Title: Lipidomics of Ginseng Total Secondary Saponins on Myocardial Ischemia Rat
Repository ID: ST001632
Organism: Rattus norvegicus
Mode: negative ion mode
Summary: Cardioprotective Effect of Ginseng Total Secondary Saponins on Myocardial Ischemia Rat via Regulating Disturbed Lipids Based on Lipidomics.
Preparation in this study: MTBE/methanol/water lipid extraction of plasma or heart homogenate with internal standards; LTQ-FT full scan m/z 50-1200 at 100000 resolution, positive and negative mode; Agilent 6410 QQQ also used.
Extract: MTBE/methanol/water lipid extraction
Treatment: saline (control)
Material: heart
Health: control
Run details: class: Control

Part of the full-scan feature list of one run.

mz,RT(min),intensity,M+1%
743.984,10.61,3.1e3,-
744.006,10.61,3.1e3,-
744.021,10.61,2.9e3,-
745.060,10.61,2.8e3,120
745.007,10.61,2.6e3,-
743.917,10.61,2.5e3,-
743.933,10.61,2.4e3,-
743.833,10.61,2.4e3,205
743.971,10.61,2.4e3,-
743.948,10.61,2.1e3,-
743.877,10.61,2.1e3,-
743.894,10.61,1.9e3,-
743.779,10.61,1.7e3,-
500.278,10.64,3.5e3,-
971.508,10.73,8.4e3,-
758.439,10.73,7.0e3,54
897.491,10.73,5.0e3,81
791.491,10.75,8.3e3,39
790.429,10.75,7.2e3,-
904.576,10.75,5.0e3,-
774.434,10.75,3.3e3,-
939.643,10.77,8.1e3,47
966.663,10.77,7.8e3,55
762.513,10.77,3.9e3,-
712.433,10.77,3.6e3,-
736.481,10.77,2.0e3,-
805.410,10.81,5.0e3,-
713.435,10.81,2.7e3,-
923.723,10.81,1.6e3,-
931.492,10.83,2.9e3,-
924.383,10.83,1.4e3,-
923.696,10.83,1.3e3,74
924.351,10.83,9.3e2,-
827.541,10.83,7.8e2,-
973.524,10.84,2.1e3,-
923.740,10.84,1.4e3,-
923.756,10.84,1.2e3,-
923.785,10.84,9.8e2,-
947.509,10.86,1.1e4,71
1081.467,10.86,5.5e3,46
461.759,10.86,4.8e3,-
650.441,10.86,2.6e3,-
923.837,10.86,1.3e3,-
961.463,10.88,4.5e3,-
918.495,10.88,3.0e3,-
1008.485,10.88,2.6e3,-
472.744,10.88,2.6e3,-
588.331,10.88,1.8e3,-
923.219,10.88,1.5e3,269
924.102,10.88,1.1e3,126
924.176,10.88,1.1e3,-
924.484,10.90,1.1e4,32
1014.481,10.90,8.3e3,32
923.583,10.90,3.2e3,57
1003.448,10.90,3.2e3,-
661.276,10.90,2.4e3,-
924.148,10.90,1.3e3,-
894.609,10.92,2.1e3,-
870.529,10.94,3.0e3,-
562.388,10.95,3.6e3,-
950.526,10.95,2.4e3,-
712.396,10.97,3.6e3,-
836.565,10.97,1.3e3,-
742.444,11.01,1.1e3,-
772.455,11.03,9.9e3,46
726.450,11.03,8.9e3,33
921.492,11.03,5.1e3,46
762.426,11.04,8.2e3,-
949.523,11.04,6.5e3,-
929.473,11.04,2.8e3,-
413.279,11.04,9.5e2,-
611.381,11.08,5.4e3,-
835.455,11.08,2.6e3,-
883.452,11.17,3.5e3,-
971.508,11.17,3.3e3,-
740.471,11.19,1.4e3,-
895.473,11.21,5.0e3,-
897.491,11.23,5.0e3,-
791.491,11.23,4.7e3,-
904.575,11.23,3.6e3,41
724.507,11.25,1.1e4,-
966.662,11.26,8.3e3,-
829.560,11.26,7.2e3,-
828.571,11.26,5.0e3,-
736.480,11.26,2.4e3,-
826.540,11.26,1.6e3,-
426.788,11.26,1.4e3,-
852.457,11.28,9.2e3,70
939.642,11.28,6.7e3,-
1081.465,11.28,5.7e3,-
948.510,11.28,4.8e3,-
811.454,11.28,3.3e3,-
941.638,11.28,1.9e3,-
579.390,11.30,8.4e3,-
949.502,11.30,7.9e3,-
930.474,11.30,5.1e3,-
859.451,11.30,3.1e3,-
924.546,11.30,2.1e3,-
923.749,11.30,1.7e3,-
923.778,11.30,1.6e3,-
